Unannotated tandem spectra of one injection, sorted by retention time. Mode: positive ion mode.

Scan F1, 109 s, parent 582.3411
msms = [(84.0812, 316), (129.1020, 602), (130.1068, 149), (181.1309, 106), (195.1142, 153), (215.1400, 999), (216.1402, 118), (240.1284, 276), (241.1411, 160), (343.2389, 362), (351.1653, 295), (368.1961, 220), (465.2461, 173), (483.2457, 132)]

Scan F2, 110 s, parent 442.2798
msms = [(70.0661, 40), (86.0970, 95), (133.0603, 71), (185.1650, 121), (213.0885, 211), (230.1150, 999), (231.1145, 47), (244.1292, 126)]

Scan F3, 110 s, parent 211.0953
msms = [(168.0691, 999), (169.0705, 126), (182.0837, 62), (183.0926, 416), (184.0945, 43), (196.0633, 371), (197.0672, 93)]

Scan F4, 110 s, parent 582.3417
msms = [(129.1031, 558), (215.1411, 999), (216.1380, 83), (222.1228, 72), (240.1335, 365), (241.1423, 64), (254.1482, 61), (333.1486, 57), (343.2345, 171), (350.1840, 58), (351.1653, 129), (368.1991, 88), (465.2474, 187), (483.2549, 95)]

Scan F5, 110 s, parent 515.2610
msms = [(127.0858, 92), (147.0720, 141), (155.0795, 347), (166.0605, 114), (169.0938, 156), (186.1199, 283), (205.0810, 129), (214.1212, 121), (227.1055, 104), (244.1332, 325), (256.1194, 87), (284.1341, 169), (302.1367, 999), (303.1399, 129)]

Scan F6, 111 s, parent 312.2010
msms = [(70.0642, 89), (72.0829, 45), (110.0680, 77), (116.0722, 108), (136.0741, 77), (169.1322, 82), (197.1250, 55), (205.1059, 40), (213.1232, 999), (214.1277, 142), (215.1453, 49), (217.1196, 54), (234.2432, 40), (235.1199, 63)]

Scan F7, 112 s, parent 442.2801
msms = [(70.0652, 41), (86.0972, 92), (133.0616, 68), (147.0762, 59), (173.1291, 62), (185.1654, 83), (213.0894, 241), (230.1157, 999), (231.1160, 95), (244.1291, 262)]

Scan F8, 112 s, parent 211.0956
msms = [(168.0690, 999), (169.0727, 170), (181.0755, 46), (182.0816, 44), (183.0914, 347), (184.0936, 61), (196.0629, 455), (197.0660, 54)]

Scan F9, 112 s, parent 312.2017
msms = [(70.0652, 183), (71.0692, 72), (84.0464, 76), (86.0980, 60), (110.0733, 198), (111.0634, 62), (117.0738, 76), (144.0576, 64), (166.0606, 58), (169.1312, 225), (213.1253, 999), (214.1246, 115), (217.1323, 126), (224.0265, 60)]

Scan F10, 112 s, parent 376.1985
msms = [(96.0827, 161), (135.0904, 216), (153.1027, 498), (181.0983, 765), (183.1555, 230), (217.0830, 172), (229.1555, 534), (230.1503, 252), (233.1244, 245), (239.1395, 527), (240.1429, 227), (294.1838, 293), (312.1937, 999), (313.2008, 154)]

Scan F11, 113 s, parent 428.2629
msms = [(70.0664, 43), (130.0511, 113), (147.0752, 169), (157.1343, 114), (217.1144, 41), (227.1074, 78), (244.1298, 999), (245.1379, 142), (314.1592, 49)]

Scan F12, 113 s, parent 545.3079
msms = [(119.0833, 133), (171.1098, 90), (187.1073, 54), (195.0809, 84), (202.1235, 64), (215.1402, 999), (216.1382, 119), (230.1129, 851), (231.1102, 93), (252.1066, 58), (269.1281, 58), (298.1703, 54), (316.1891, 187), (331.1593, 172)]

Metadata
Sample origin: Pseudomonas aeruginosa
Acquired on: microTOF LC
Study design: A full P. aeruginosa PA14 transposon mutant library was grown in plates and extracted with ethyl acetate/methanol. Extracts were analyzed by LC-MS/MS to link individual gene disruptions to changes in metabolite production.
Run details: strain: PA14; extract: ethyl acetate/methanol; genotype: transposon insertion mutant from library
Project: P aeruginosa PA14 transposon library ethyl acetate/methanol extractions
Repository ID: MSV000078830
